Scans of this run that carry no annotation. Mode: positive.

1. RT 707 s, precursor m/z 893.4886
Ion m/z: 539.2378 540.2420 226.9520 541.2429 591.3121 566.9293 494.5609 890.5759 217.1366 352.0857 565.2678 611.2759 532.3614 576.3715 615.2602 592.2637 413.2644 529.4413 583.2335 823.6067 122.0959 430.9161 612.2883 621.4644 473.0895 538.1703 612.4212 685.8979
Intensity: 1.000 0.438 0.287 0.133 0.105 0.101 0.100 0.098 0.096 0.096 0.095 0.091 0.090 0.081 0.080 0.078 0.076 0.076 0.076 0.076 0.073 0.071 0.071 0.071 0.070 0.070 0.070 0.070

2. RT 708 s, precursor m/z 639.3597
Ion m/z: 226.9549 283.2661 569.3242 637.5275 131.1675 636.4399 243.1775 249.1488 165.0226 158.9683 313.2957 621.6886 513.2570 637.5986 234.1843 143.0862 150.9790 273.1791 623.4459 336.9285 471.1104 570.3318 430.9099 439.1507 438.9547 232.9741 293.8277 311.2874
Intensity: 1.000 0.982 0.802 0.658 0.640 0.550 0.532 0.523 0.514 0.486 0.477 0.477 0.468 0.450 0.441 0.432 0.423 0.423 0.423 0.414 0.405 0.405 0.396 0.396 0.387 0.378 0.378 0.378

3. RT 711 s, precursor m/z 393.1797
Ion m/z: 158.9708 391.2544 226.0151 279.1501 391.1919 390.1970 226.9492 221.1483 235.1321 149.0223 333.1666 326.2091 90.9792 120.9873 298.1714 140.1056 257.0742 327.1801
Intensity: 1.000 0.955 0.752 0.551 0.551 0.539 0.528 0.517 0.494 0.483 0.472 0.461 0.438 0.438 0.438 0.393 0.393 0.393

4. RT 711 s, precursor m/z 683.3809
Ion m/z: 430.0981 226.9527 429.0969 681.4191 410.3058 681.4493 681.5201 108.0809 546.0134 261.1350 319.1900 613.3381 158.9658 190.1269 311.2917 447.9202 315.9955 679.4895 681.3422 246.1088 680.4026 350.9896 494.5532 359.0226 457.3252 595.9715 655.8632 681.1968
Intensity: 1.000 0.891 0.771 0.711 0.699 0.687 0.675 0.602 0.602 0.590 0.578 0.578 0.566 0.566 0.566 0.566 0.554 0.554 0.554 0.542 0.542 0.530 0.518 0.506 0.506 0.506 0.506 0.506

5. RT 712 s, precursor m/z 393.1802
Ion m/z: 226.9487 221.0979 349.1827 249.8463 390.2537 391.2933 259.1261 300.9673 149.0198 158.9607 353.1321 391.2118
Intensity: 1.000 0.921 0.873 0.778 0.651 0.651 0.619 0.619 0.603 0.587 0.587 0.461

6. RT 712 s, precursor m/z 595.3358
Ion m/z: 525.2884 226.9534 284.2959 362.9284 268.3112 171.0624 509.2711 296.3341 312.3068 58.0290 282.3211 482.5313 562.3679 592.3589 511.2845 525.2387 538.3140 553.2100 130.1555 319.1508 326.0760 512.8242 441.3462 550.3219 592.4454 227.2010 256.2582 215.0895
Intensity: 1.000 0.822 0.763 0.693 0.663 0.614 0.565 0.525 0.525 0.515 0.505 0.485 0.485 0.475 0.465 0.465 0.465 0.465 0.456 0.456 0.456 0.456 0.446 0.446 0.436 0.426 0.426 0.416

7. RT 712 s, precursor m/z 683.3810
Ion m/z: 226.9526 681.4105 681.8017 269.1461 195.1496 185.1289 613.3445 172.1100 150.1294 637.5179 640.9888 360.2298 240.0909 265.9634 437.2472 520.6152 650.4173 188.1104 345.2358 522.5656 379.9100 615.4092 680.4380 299.0513 362.9361 681.6194 614.3239 681.5230
Intensity: 1.000 0.836 0.788 0.706 0.635 0.624 0.624 0.612 0.600 0.588 0.588 0.577 0.565 0.541 0.541 0.541 0.541 0.529 0.529 0.529 0.506 0.506 0.506 0.494 0.494 0.494 0.482 0.482

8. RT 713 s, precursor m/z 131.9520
Ion m/z: 130.1589 121.0898 130.0620 103.9610
Intensity: 1.000 0.134 0.079 0.069

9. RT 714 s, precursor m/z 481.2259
Ion m/z: 441.2970 329.2297 165.9767 375.3178 479.2694 442.3057 359.1345 227.2003 449.2923 245.1071 125.1360 390.2682 425.1579 464.4949 240.2721 244.9233 446.2738 479.2198
Intensity: 1.000 0.249 0.236 0.192 0.192 0.188 0.183 0.179 0.179 0.175 0.166 0.166 0.166 0.166 0.157 0.157 0.153 0.144

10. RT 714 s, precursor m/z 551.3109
Ion m/z: 481.2629 492.5583 255.2933 210.2120 508.5498 506.5703 548.5714 203.0681 158.9577 494.5655 518.8278 211.0927 282.3141 430.3053 549.5872 130.1623 183.0983 509.5456 419.0308 503.2531 483.2749 548.2592 296.3009 395.2282 548.3661 232.1207 268.2973 278.2888
Intensity: 1.000 0.604 0.410 0.375 0.375 0.340 0.333 0.326 0.319 0.319 0.319 0.312 0.305 0.305 0.305 0.299 0.299 0.299 0.292 0.292 0.285 0.285 0.278 0.278 0.278 0.271 0.271 0.271

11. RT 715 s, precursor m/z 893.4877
Ion m/z: 539.2390 540.2454 541.2417 616.2626 615.2563 494.5604 538.2316 542.2314
Intensity: 1.000 0.413 0.108 0.071 0.060 0.059 0.051 0.043

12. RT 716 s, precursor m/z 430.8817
Ion m/z: 226.9509 158.9640 429.2844 362.9402 429.3154 294.9379 416.2558 160.1441 249.1168 415.2493 410.3090 311.3056 429.2501 184.8878 361.1474 429.2047 133.0653 291.9952 313.1331 428.2943 228.9613 269.8740 267.2722 371.2630 227.9569 265.9669 397.7444 150.1292
Intensity: 1.000 0.208 0.104 0.103 0.095 0.083 0.083 0.080 0.080 0.077 0.072 0.071 0.069 0.066 0.065 0.065 0.060 0.060 0.060 0.060 0.057 0.057 0.056 0.056 0.054 0.054 0.054 0.053

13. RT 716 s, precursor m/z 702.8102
Ion m/z: 430.9120 226.9506 362.9226 498.8935 158.9659 270.9864 566.8802 700.5623 700.6120 540.3369 683.1492 146.0593 426.8544 698.9594 286.2343 150.1305 162.0506 257.0975 700.1487 500.9135 255.9267 300.9706 366.3191 448.3278 136.1189 229.0065 232.9918 699.6820
Intensity: 1.000 0.999 0.405 0.313 0.187 0.181 0.123 0.111 0.106 0.091 0.090 0.088 0.086 0.085 0.083 0.081 0.080 0.080 0.080 0.078 0.075 0.075 0.075 0.075 0.073 0.073 0.073 0.073

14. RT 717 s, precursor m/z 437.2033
Ion m/z: 171.0829 357.2110 434.4097 315.1555 433.2039 434.2190 367.2336 375.2798 287.1438 371.1594 435.2442 134.0494 393.2182 369.1844 187.0937 301.1947
Intensity: 1.000 0.960 0.960 0.940 0.920 0.900 0.880 0.840 0.820 0.820 0.760 0.740 0.740 0.720 0.700 0.700

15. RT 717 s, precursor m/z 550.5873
Ion m/z: 508.5459 481.2631 282.3235 509.5475 254.2834 243.9439 133.0837 265.9662 214.1565 521.6011 379.2678 536.4637 199.1187 158.9654 543.8898 155.0654 175.1060 312.1903 152.0317 547.5103 175.0297 188.1019 348.2101 130.1573 518.8376 210.1171 217.1165 299.3503
Intensity: 1.000 0.806 0.776 0.714 0.684 0.602 0.592 0.592 0.562 0.551 0.531 0.521 0.510 0.490 0.490 0.479 0.479 0.479 0.469 0.449 0.439 0.439 0.439 0.429 0.429 0.418 0.418 0.418

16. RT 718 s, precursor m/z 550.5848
Ion m/z: 481.2643 333.2285 548.5876 180.9730 468.2304 540.8516 544.3923 254.2781 257.0743 520.5959 269.3063 519.3193 173.0795 296.2884 464.5350 547.5947 547.8654 213.0114 226.9643 299.1961 345.2841 493.5459 436.4242 144.0612 183.0586 300.8778 343.1212 465.2217
Intensity: 1.000 0.546 0.546 0.479 0.454 0.445 0.445 0.437 0.429 0.412 0.386 0.378 0.370 0.370 0.370 0.370 0.370 0.361 0.361 0.361 0.361 0.361 0.353 0.336 0.336 0.336 0.336 0.336

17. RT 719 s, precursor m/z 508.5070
Ion m/z: 441.2980 226.9479 506.5374 341.3546 284.2936 469.3224 197.1169 333.2939 505.3596 233.1214 189.0122 479.8479 371.1625 378.1809 499.3487 249.1521 373.1563 254.1418 191.1792 249.1113 437.2319 440.1981 260.1170 471.1453 391.1862 439.1464 467.3613 270.3129
Intensity: 1.000 0.939 0.808 0.707 0.626 0.626 0.535 0.535 0.535 0.525 0.515 0.505 0.495 0.495 0.485 0.475 0.475 0.455 0.444 0.444 0.444 0.444 0.434 0.434 0.424 0.424 0.424 0.414

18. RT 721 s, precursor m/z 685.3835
Ion m/z: 683.4371 226.9529 362.9245 664.4574 669.5686 447.0911 316.1971 301.1980 99.0448 677.2250 475.1089 282.3102 398.1302 243.1309 350.1402 620.4044 682.0902 329.2417 294.9384 216.1004 415.2898 430.2986 311.9273 331.1650 430.9114 634.9238 495.5632 591.9179
Intensity: 1.000 0.412 0.127 0.110 0.108 0.103 0.097 0.096 0.094 0.094 0.090 0.089 0.083 0.082 0.080 0.080 0.080 0.078 0.076 0.075 0.075 0.075 0.073 0.073 0.071 0.070 0.068 0.068

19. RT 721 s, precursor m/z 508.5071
Ion m/z: 256.2666 506.5609 284.2935 441.3037 373.2060 171.0599 505.2401 141.0562 471.1017 439.2257 441.1416 243.9413 470.8211 287.1478 326.3334 285.3133 353.9216 469.3276 470.3550 453.7943 505.2832 506.5256 447.8991 440.2520 505.3200 226.9612 298.3122 184.8935
Intensity: 1.000 1.000 0.907 0.615 0.584 0.542 0.531 0.510 0.510 0.500 0.490 0.480 0.469 0.459 0.459 0.438 0.427 0.427 0.427 0.417 0.417 0.417 0.406 0.396 0.385 0.375 0.375 0.365

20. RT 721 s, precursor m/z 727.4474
Ion m/z: 685.4367 686.4388 727.4575 687.4411 226.9511
Intensity: 1.000 0.463 0.157 0.153 0.074

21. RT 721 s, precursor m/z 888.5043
Ion m/z: 539.2404 540.2441 226.9542 609.2632 495.5736 885.6967 555.2305 592.2675 591.2662
Intensity: 1.000 0.202 0.097 0.068 0.050 0.046 0.045 0.045 0.043

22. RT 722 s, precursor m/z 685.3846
Ion m/z: 683.4359 469.8726 158.9607 664.4576 496.2590
Intensity: 1.000 0.086 0.083 0.080 0.076

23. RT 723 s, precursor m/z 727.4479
Ion m/z: 685.4376 686.4402 687.4446
Intensity: 1.000 0.501 0.105

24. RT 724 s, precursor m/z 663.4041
Ion m/z: 495.2669 439.2034 383.1407 607.3888 496.2725 551.3271 608.3862 440.2022 430.9201 327.0721 661.3802 158.9610 661.4725 282.9323 328.1019 609.3991 362.9263 371.1641 440.3187 107.9671 117.0674 631.4243 226.9536 125.1053 330.0870 439.7595 659.4651 227.9454
Intensity: 1.000 0.675 0.281 0.269 0.268 0.232 0.217 0.178 0.111 0.107 0.098 0.083 0.081 0.076 0.071 0.066 0.061 0.061 0.061 0.060 0.060 0.060 0.058 0.054 0.053 0.052 0.052 0.050

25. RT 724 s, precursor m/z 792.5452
Ion m/z: 130.1596 136.1125 131.1635 685.4377 130.0965 226.9479 437.1724 727.4493 134.1084 130.1260 420.1284 249.0796 537.9127 686.4612 122.0993 125.1119 158.9657 441.3045 534.3747 298.9207 474.9563 558.0687 591.4194 789.4716 200.9508 439.1990 447.9075 454.1821
Intensity: 1.000 0.341 0.145 0.074 0.067 0.066 0.063 0.062 0.061 0.057 0.055 0.052 0.052 0.052 0.051 0.051 0.051 0.051 0.051 0.050 0.048 0.048 0.046 0.046 0.045 0.045 0.045 0.045

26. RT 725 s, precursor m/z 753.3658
Ion m/z: 685.4340 686.4335 687.4317 711.3749 158.9617 226.9531 688.4385 749.5125
Intensity: 1.000 0.377 0.111 0.084 0.062 0.056 0.051 0.043

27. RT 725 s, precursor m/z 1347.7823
Ion m/z: 685.4351 686.4363 687.4393 688.4496
Intensity: 1.000 0.710 0.164 0.041

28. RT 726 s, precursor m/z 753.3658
Ion m/z: 685.4335 686.4385 687.4376 94.0659 709.3665 711.3751 749.5414 726.4572 461.0247 750.0556 720.4883
Intensity: 1.000 0.396 0.086 0.076 0.057 0.056 0.051 0.046 0.045 0.045 0.043

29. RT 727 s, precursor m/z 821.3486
Ion m/z: 685.4341 686.4344 687.4415 226.9458 158.1519 819.6040 157.0822 164.1427 362.2333 158.1112 121.0943 106.9543 161.0265 158.9905 162.1722 583.8801 158.0912 818.5183 430.9062 163.1503 688.6671 158.9680 144.0704 448.2477 499.9032 160.1164 488.8311
Intensity: 1.000 0.528 0.166 0.126 0.120 0.089 0.080 0.077 0.066 0.057 0.055 0.054 0.054 0.053 0.053 0.051 0.048 0.048 0.047 0.044 0.043 0.042 0.041 0.041 0.041 0.040 0.040

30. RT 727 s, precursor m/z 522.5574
Ion m/z: 519.5588 520.3163 520.5743 133.9849 114.1260 386.8882 148.9565 281.2476 240.2728 385.2659 270.3127 416.8676 248.9034 269.3187 311.2875 505.3985 519.3209 189.1210 501.7955 516.2305 282.3130 298.3494 436.4855 254.2838 317.8897 520.4612 232.9797 406.8505
Intensity: 1.000 0.667 0.581 0.524 0.505 0.495 0.457 0.457 0.438 0.438 0.419 0.410 0.391 0.391 0.391 0.391 0.391 0.372 0.372 0.372 0.362 0.362 0.362 0.353 0.353 0.353 0.343 0.343

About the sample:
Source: Cyanobacteria
Mass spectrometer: maXis
Study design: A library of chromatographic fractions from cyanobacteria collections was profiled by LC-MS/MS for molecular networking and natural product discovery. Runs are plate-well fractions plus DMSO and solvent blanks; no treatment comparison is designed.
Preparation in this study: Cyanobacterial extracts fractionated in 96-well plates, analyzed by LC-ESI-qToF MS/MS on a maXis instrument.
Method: LC-ESI-qToF MS/MS, maXis
Project: Cyanobacteria
